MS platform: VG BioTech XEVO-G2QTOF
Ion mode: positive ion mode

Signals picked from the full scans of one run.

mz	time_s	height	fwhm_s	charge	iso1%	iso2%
223.134	244	5.3e3	3	-	-	-
303.051	244	2.0e4	2	1	16	3
465.104	245	9.2e3	2	1	22	6
608.278	245	3.0e3	2	-	-	-
588.260	245	1.4e3	2	-	-	-
477.197	245	1.3e3	2	-	-	-
606.276	245	2.4e4	3	1	35	-
476.193	245	3.9e3	2	-	-	-
285.630	245	1.2e3	3	1	13	-
588.267	245	1.3e3	3	-	-	-
133.101	246	4.0e3	3	-	-	-
137.096	246	1.5e3	3	-	-	-
209.154	246	5.7e3	3	1	14	-
371.207	246	2.9e3	3	-	-	-
191.143	246	8.3e3	3	1	13	2
981.360	246	1.5e3	2	-	-	-
449.109	247	1.6e5	4	1	23	5
287.056	247	1.3e4	4	1	16	-
533.262	247	1.8e3	2	-	-	-
897.211	247	4.2e3	3	1	48	13
578.318	247	1.4e3	2	-	-	-
314.139	249	3.1e3	4	1	26	5
666.224	251	3.0e3	4	-	-	-
506.203	252	4.1e3	3	1	28	7
344.150	252	3.7e3	4	1	21	6
648.212	252	1.3e3	3	-	-	-
834.276	253	2.1e3	4	-	-	-
551.104	254	2.5e3	3	-	-	-
706.217	255	1.5e3	3	-	-	-
636.246	255	1.2e3	3	1	34	-
291.098	256	7.8e3	3	-	-	-
245.092	256	4.6e3	3	-	-	-
292.102	256	1.4e3	3	-	-	-
273.087	256	2.8e3	3	-	-	-
209.154	257	1.2e4	3	-	-	-
371.206	257	3.2e3	2	-	-	-
609.166	257	2.3e3	3	1	37	11
210.157	257	1.6e3	3	1	11	-
493.186	257	3.5e3	3	1	35	-
191.145	258	1.3e3	1	-	-	-
627.176	258	2.1e3	3	-	-	-
841.343	258	1.3e3	1	-	-	-
254.154	258	1.5e3	4	1	25	-
650.227	259	2.8e3	3	-	-	-
667.226	259	3.9e3	3	1	36	-
666.223	260	1.2e4	3	-	-	-
483.202	260	1.8e4	3	-	-	-
511.197	261	6.9e3	3	1	32	7
484.205	261	4.9e3	3	-	-	-
191.143	261	9.0e3	3	-	-	-
137.096	262	1.3e3	2	-	-	-
371.207	262	1.5e3	3	-	-	-
405.130	262	1.3e3	2	1	21	-
192.146	262	1.4e3	3	-	-	-
133.101	262	4.2e3	3	-	-	-
662.229	264	1.2e3	3	-	-	-
1018.410	266	2.7e3	2	-	-	-
648.212	266	5.3e4	3	1	36	-
499.197	266	4.4e3	3	-	-	-
409.163	266	2.4e3	2	-	-	-
1019.414	266	1.4e3	2	1	45	14
209.154	266	8.5e3	3	1	14	-
500.199	266	1.6e3	2	-	-	-
371.207	267	1.5e3	2	1	20	-
834.272	269	2.1e3	3	-	-	-
433.113	269	1.6e4	3	1	21	-
678.240	269	3.1e3	3	-	-	-
630.201	270	2.5e4	3	1	35	10
271.060	270	1.8e3	3	-	-	-
660.248	270	1.2e3	3	-	-	-
134.104	271	1.7e3	3	-	-	-
371.206	271	3.3e3	3	1	24	-
209.153	271	8.4e3	3	1	14	-
191.143	271	2.5e4	3	1	15	-
133.101	271	1.5e4	3	-	-	-
137.096	271	7.0e3	3	1	10	-
173.132	271	1.5e3	3	-	-	-
416.264	271	3.5e3	4	1	25	-
636.248	271	3.4e3	3	-	-	-
777.243	271	1.7e3	1	-	-	-
149.132	271	1.6e3	3	-	-	-
625.160	272	1.6e3	4	-	-	-
509.179	272	1.3e3	3	-	-	-
1018.408	272	1.8e4	3	1	59	24
409.162	272	6.8e3	3	-	-	-
594.310	272	2.9e3	3	-	-	-
527.191	272	1.2e3	2	-	-	-
690.223	272	3.5e3	3	1	37	-
651.216	272	2.2e3	3	1	20	-
410.166	272	1.5e3	2	-	-	-
648.212	272	7.7e4	5	1	36	13
777.255	273	2.8e3	3	-	-	-
672.213	273	2.2e3	3	-	-	-
678.241	274	1.5e3	3	1	47	-
463.123	274	1.5e4	3	1	27	-
834.278	275	1.4e3	3	1	42	-
545.200	275	1.3e3	3	-	-	-
705.232	275	1.8e3	3	-	-	-
777.254	278	2.5e3	3	1	47	-
650.222	279	1.0e4	3	-	-	-
509.181	279	2.7e3	3	1	34	7
630.201	279	2.5e4	3	1	35	-
648.212	279	3.8e4	3	1	34	-
604.258	279	3.3e3	3	-	-	-
632.216	279	6.7e4	3	1	35	13
651.225	280	2.9e3	3	1	24	9
664.201	280	1.5e3	1	1	44	-
664.206	280	1.9e3	3	-	-	-
449.108	281	2.4e3	3	-	-	-
643.170	282	1.3e4	4	1	31	12
527.191	282	2.2e3	3	-	-	-
625.160	282	1.7e3	3	-	-	-
545.200	283	1.7e3	4	-	-	-
648.285	283	1.2e3	4	1	43	13
209.154	284	1.6e3	3	-	-	-
457.206	284	2.1e3	3	-	-	-
241.203	284	2.6e3	3	2	34	-
620.253	284	2.3e3	3	1	33	-
631.204	284	3.0e3	3	-	-	-
191.143	284	1.4e3	3	-	-	-
565.210	285	1.6e3	3	-	-	-
634.230	285	2.1e3	4	1	29	-
818.281	286	4.7e3	3	-	-	-
819.282	286	2.0e3	3	1	39	-
1295.413	287	2.1e3	1	1	58	-
648.211	287	1.5e5	3	1	35	13
663.248	287	3.1e3	3	1	22	9
662.245	288	8.5e3	3	-	-	-
661.247	288	1.7e3	3	-	-	-
1337.424	289	2.3e3	2	1	64	-
834.277	289	2.7e3	3	1	43	-
761.259	289	2.3e3	3	1	42	-
565.211	289	4.0e3	3	1	30	-
509.181	290	1.8e3	3	-	-	-
690.223	290	3.8e4	3	1	37	14
672.214	290	2.1e3	3	1	40	15
1338.426	291	2.1e3	2	1	45	-
1337.428	292	3.2e3	2	1	56	36
631.204	292	2.3e3	3	-	-	-
648.214	292	2.5e5	3	1	34	13
630.204	293	6.4e3	3	-	-	-
1295.419	293	4.1e3	2	1	70	31
777.257	293	7.7e3	3	1	39	-
527.193	293	1.7e3	3	-	-	-
1104.413	294	5.6e3	2	1	60	24
421.191	295	2.6e3	1	-	-	-
618.241	295	2.1e3	3	-	-	-
440.202	295	1.6e3	2	1	13	-
502.267	295	1.5e3	2	1	34	-
495.165	295	2.7e3	3	-	-	-
191.144	295	9.8e3	3	1	15	-
133.101	295	2.4e3	3	-	-	-
439.198	295	6.5e3	3	-	-	-
457.209	296	5.8e3	3	1	24	5
421.187	296	2.7e3	2	1	22	-
209.154	296	1.6e3	3	-	-	-
495.161	297	1.3e3	1	-	-	-
631.275	297	1.2e3	1	-	-	-
834.274	297	1.6e3	1	1	49	20
620.256	298	2.8e3	3	1	36	-
630.276	298	3.5e3	3	1	43	-
777.256	300	2.5e3	3	1	36	13
529.199	302	1.6e3	3	-	-	-
626.164	302	4.1e3	5	1	53	12
1151.350	302	1.8e3	1	-	-	-
528.195	302	7.5e3	4	-	-	-
1249.309	302	2.3e3	4	1	57	-
586.248	303	1.8e3	3	-	-	-
625.160	303	1.4e4	5	-	-	-
545.202	303	4.0e3	4	-	-	-
453.263	303	1.3e3	3	-	-	-
607.149	303	3.2e4	5	1	32	-
527.192	303	2.2e4	5	-	-	-
1169.361	303	1.6e3	3	-	-	-
627.161	304	1.5e3	2	-	-	-
649.288	305	1.8e3	3	-	-	-
630.274	305	1.6e4	3	1	38	-
191.143	305	2.7e3	3	1	13	-
648.285	305	5.8e3	3	-	-	-
467.243	305	4.9e3	3	1	29	-
613.196	306	1.6e3	3	1	38	10
632.217	307	7.9e4	3	1	36	13
1258.355	307	1.6e3	2	1	45	-
1256.369	307	6.3e3	3	1	70	32
642.186	308	1.3e3	7	-	-	-
491.170	308	1.2e4	4	-	-	-
481.186	308	6.1e3	4	-	-	-
648.176	309	7.0e3	4	-	-	-
589.139	309	4.2e3	4	-	-	-
1017.354	309	3.1e3	2	1	56	-
492.174	309	3.7e3	4	-	-	-
1115.320	309	1.3e3	3	-	-	-
361.092	309	3.7e3	4	-	-	-
649.179	309	2.0e3	4	-	-	-
590.144	309	1.2e3	4	-	-	-
482.190	310	1.8e3	3	1	24	-
314.139	310	2.9e3	3	1	26	-
646.251	312	3.3e3	4	-	-	-
723.361	312	2.7e3	3	1	39	-
509.182	314	4.5e4	4	1	32	-
1138.358	315	2.0e3	1	-	-	-
761.262	315	2.7e3	3	1	42	-
597.202	315	1.8e3	3	-	-	-
690.225	315	1.5e3	2	-	-	-
611.168	315	1.9e3	6	-	-	-
511.196	316	1.5e4	7	1	31	6
529.208	316	2.0e3	5	-	-	-
483.201	316	4.3e3	8	-	-	-
594.157	316	1.5e3	4	-	-	-
610.167	317	5.6e3	5	-	-	-
591.153	317	5.8e4	5	1	32	-
1137.362	317	1.1e4	4	1	59	-
494.188	317	3.3e3	6	-	-	-
466.194	317	1.3e3	4	-	-	-
609.164	317	1.7e4	6	-	-	-
593.156	317	7.1e3	5	-	-	-
493.185	317	1.1e4	6	-	-	-
465.191	317	3.8e3	5	-	-	-
1139.365	317	2.6e3	3	-	-	-
1119.351	318	1.2e3	3	1	47	-
484.203	318	1.4e3	3	-	-	-
672.210	319	5.6e3	3	1	42	-
552.240	320	1.4e3	1	-	-	-
612.264	320	1.3e3	3	-	-	-
737.338	320	3.1e3	3	-	-	-
630.273	320	5.5e3	3	-	-	-
737.320	320	1.3e3	1	-	-	-
453.263	321	3.2e3	3	-	-	-
738.343	321	1.4e3	2	-	-	-
553.244	321	2.1e3	3	1	31	-
631.276	321	1.8e3	3	-	-	-
639.199	324	1.6e3	1	-	-	-
690.222	324	5.5e3	3	-	-	-
691.225	324	2.1e3	3	1	41	-
639.193	325	4.3e3	3	1	33	12
513.225	325	2.0e3	2	-	-	-
565.211	326	2.8e3	4	1	33	-
593.170	326	2.9e3	3	1	28	13
510.184	326	2.5e3	8	-	-	-
1251.311	327	1.5e3	2	1	34	-
568.218	327	1.2e3	4	-	-	-
509.181	327	8.4e3	11	-	-	-
1053.378	327	1.7e3	2	1	63	-
1249.310	328	4.7e3	5	-	-	-
1151.342	328	9.3e3	6	-	-	-
1170.337	328	1.4e3	1	-	-	-
1053.367	328	1.6e3	2	-	-	-
1250.315	328	2.8e3	6	-	-	-
1152.345	328	5.6e3	6	1	45	15
527.191	329	5.1e4	8	1	32	8
627.163	329	3.1e3	7	-	-	-
546.206	329	4.6e3	7	1	22	-
1169.352	329	2.9e3	6	-	-	-
666.186	329	3.2e3	7	-	-	-
625.159	329	2.7e4	8	1	30	-
545.202	329	1.5e4	7	-	-	-
1153.335	329	2.5e3	1	-	-	-
1251.315	329	1.6e3	3	-	-	-
511.194	329	2.1e3	3	-	-	-
1170.357	330	1.8e3	4	-	-	-
1153.372	330	1.3e3	1	-	-	-
674.229	330	1.8e3	3	1	42	18
1053.379	330	1.5e3	2	-	-	-
511.191	331	1.7e3	1	-	-	-
568.218	331	1.3e3	3	-	-	-
608.151	331	1.3e3	4	1	37	-
499.197	331	1.3e3	5	-	-	-
607.148	331	4.1e3	5	-	-	-
1249.301	332	2.2e3	1	-	-	-
525.269	332	1.6e3	3	-	-	-
672.212	335	4.4e3	3	1	40	-
491.170	335	1.4e3	3	-	-	-
674.227	337	1.9e4	3	1	37	-
527.192	342	9.4e3	4	1	32	-
510.185	342	6.3e3	3	-	-	-
491.171	342	2.6e3	4	1	34	-
509.181	342	2.1e4	4	-	-	-
636.321	342	1.2e4	4	1	37	11
646.267	342	1.3e3	2	1	37	-
528.200	343	2.0e3	2	-	-	-
618.317	343	1.3e3	2	-	-	-
690.222	345	4.0e3	4	-	-	-
672.207	346	1.3e3	2	-	-	-
691.225	346	1.4e3	3	-	-	-
597.201	347	3.6e3	3	1	43	8
650.197	348	2.0e3	1	-	-	-
674.229	348	2.1e3	3	1	42	19
612.163	349	1.4e3	2	1	24	-
612.169	349	1.6e3	4	1	21	-
1120.357	349	3.5e3	5	1	37	-
483.202	350	3.4e4	7	1	30	5
1039.399	350	1.7e3	3	-	-	-
609.165	350	6.2e4	8	-	-	-
1139.368	350	6.6e3	5	1	34	-
1021.383	350	1.8e3	4	-	-	-
1137.363	350	2.5e4	5	-	-	-
1119.353	350	6.1e3	5	-	-	-
1040.400	350	1.4e3	4	-	-	-
610.168	350	2.0e4	8	1	37	-
1138.366	350	1.5e4	5	-	-	-
1217.317	350	1.8e3	3	-	-	-
511.197	350	1.1e4	7	-	-	-
529.208	350	8.9e3	5	1	29	-
497.233	351	1.7e3	1	-	-	-
1022.389	351	1.3e3	3	1	32	-
1121.361	351	1.6e3	3	-	-	-
512.200	351	3.6e3	7	-	-	-
497.238	351	2.4e3	2	-	-	-
249.185	351	2.2e3	3	1	18	-
650.192	352	3.2e3	7	-	-	-
1039.390	352	1.3e3	1	-	-	-
1217.327	352	1.8e3	4	-	-	-
632.292	354	1.9e3	3	-	-	-
672.213	354	3.9e3	3	-	-	-
527.193	354	1.4e3	3	-	-	-
691.227	355	4.9e3	3	1	41	-
690.223	355	1.3e4	3	-	-	-
673.218	355	1.3e3	2	-	-	-
563.196	357	3.4e3	5	-	-	-
492.174	361	1.4e3	3	1	27	-
544.218	361	3.4e3	3	-	-	-
509.181	361	1.6e4	3	1	30	7
491.170	361	4.7e3	3	-	-	-
572.247	362	1.3e3	2	-	-	-
565.147	362	1.4e3	3	-	-	-
645.400	362	1.3e3	2	-	-	-
628.261	365	1.6e3	2	1	40	-
623.198	366	3.8e3	4	-	-	-
624.202	366	1.2e3	3	-	-	-
511.197	372	1.9e3	3	-	-	-
674.228	374	2.9e4	3	1	36	13
707.363	378	2.1e3	3	-	-	-
544.219	379	3.0e3	4	-	-	-
509.181	379	1.0e4	3	1	29	-
565.149	380	1.4e3	3	-	-	-
594.252	385	2.5e3	3	1	40	-
672.284	386	1.8e3	2	-	-	-
674.226	386	7.5e3	3	-	-	-
654.271	386	1.6e3	2	-	-	-
675.231	386	2.6e3	3	-	-	-
549.152	396	2.8e3	4	-	-	-
333.085	396	1.5e3	5	-	-	-
495.191	396	3.2e3	3	1	12	-
512.199	397	1.9e3	4	-	-	-
1021.381	397	1.4e3	3	-	-	-
527.191	397	5.3e4	4	1	35	7
493.185	397	4.6e4	4	1	32	-
509.180	397	4.2e3	3	-	-	-
511.195	397	7.2e3	4	-	-	-
449.195	397	2.1e3	3	-	-	-
510.183	397	1.5e3	3	-	-	-
467.242	400	2.0e3	3	1	29	-
495.201	403	1.6e3	3	-	-	-
149.023	446	4.8e3	4	1	12	-
177.054	446	5.4e3	4	1	11	-
326.086	462	1.4e3	5	-	-	-
512.199	462	2.7e4	4	1	21	4
1021.384	462	9.1e3	3	1	54	22
493.185	463	4.9e3	4	1	32	9
549.151	463	2.6e3	4	-	-	-
528.223	463	2.1e3	3	-	-	-
511.196	463	8.5e4	4	-	-	-
1023.394	463	1.3e3	1	-	-	-
325.088	463	2.5e3	5	-	-	-
149.023	605	1.3e3	5	-	-	-
111.020	644	5.9e3	113	-	-	-
112.018	644	2.5e3	16	-	-	-
184.985	644	1.2e3	9	-	-	-
267.268	656	7.4e3	7	1	20	-
284.267	658	1.4e3	4	1	12	-
283.263	658	6.7e3	8	-	-	-
281.248	662	2.0e3	11	-	-	-
339.346	662	1.7e3	3	-	-	-
338.342	662	5.8e3	4	-	-	-
256.264	664	5.3e3	2	1	21	-
270.280	665	3.0e3	3	-	-	-
188.958	665	4.8e3	109	-	-	-
621.271	666	8.5e3	2	1	37	-
620.264	666	3.6e3	2	-	-	-
149.931	667	3.8e3	110	-	-	-
282.279	667	2.0e3	2	-	-	-
147.931	668	4.2e3	110	-	-	-
144.982	669	1.8e3	21	-	-	-
190.957	670	4.6e3	104	-	-	-
85.076	670	1.5e3	67	-	-	-
594.286	671	1.3e3	1	-	-	-
101.071	671	3.3e3	52	-	-	-
593.276	671	3.3e3	2	1	47	-
271.275	671	4.8e3	3	1	24	-
224.165	671	3.3e3	28	-	-	-
384.348	677	1.4e3	4	-	-	-
338.342	678	5.2e3	4	-	-	-
422.303	678	1.5e3	4	1	31	-
607.293	684	1.2e4	3	-	-	-
606.286	684	2.2e3	3	-	-	-
608.297	684	5.2e3	2	-	-	-
142.122	685	2.1e3	32	-	-	-
281.295	689	3.2e3	5	-	-	-
149.023	689	2.0e3	4	1	11	-
429.240	690	3.6e3	3	1	29	14
